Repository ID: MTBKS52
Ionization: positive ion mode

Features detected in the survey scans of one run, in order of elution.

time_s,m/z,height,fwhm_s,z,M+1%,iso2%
331,114.971,1.4e1,5,-,-,-
331,745.208,5.6e1,3,-,-,-
331,760.204,2.2e1,3,-,-,-
331,771.214,1.8e1,4,-,-,-
332,755.254,4.5e1,2,-,-,-
332,790.168,2.0e1,3,-,-,-
332,837.192,1.0e1,5,-,-,-
332,759.222,3.6e1,3,-,-,-
332,137.992,9.1e0,3,-,-,-
333,835.289,1.8e1,6,-,-,-
333,802.229,2.2e1,4,-,-,-
335,158.007,1.4e1,6,-,-,-
339,599.306,2.5e1,4,-,-,-
339,130.970,5.4e1,17,-,-,-
339,551.141,1.1e1,3,-,-,-
340,112.017,2.6e1,23,-,-,-
340,771.236,1.2e1,5,-,-,-
341,567.176,5.4e1,5,-,-,-
341,171.995,1.6e1,7,-,-,-
341,186.959,4.1e1,28,-,-,-
343,493.137,2.1e1,7,-,-,-
343,390.201,9.1e0,3,-,-,-
344,111.521,9.1e0,7,-,-,-
345,115.967,2.1e1,17,-,-,-
345,158.007,1.6e1,6,-,-,-
345,169.980,1.5e1,5,-,-,-
345,149.954,1.0e1,4,-,-,-
346,182.994,1.2e1,6,-,-,-
348,241.883,1.2e1,4,-,-,-
348,112.021,2.4e1,6,-,-,-
349,111.983,2.1e1,12,-,-,-
349,659.182,1.3e1,5,-,-,-
349,177.058,1.4e1,2,-,-,-
349,1310.069,9.1e0,5,-,-,-
351,112.960,1.2e1,4,-,-,-
352,1048.416,3.3e1,5,-,-,-
352,227.027,2.4e1,3,-,-,-
352,110.016,1.5e1,8,-,-,-
352,100.509,1.8e1,24,-,-,-
354,237.958,4.5e1,4,-,-,-
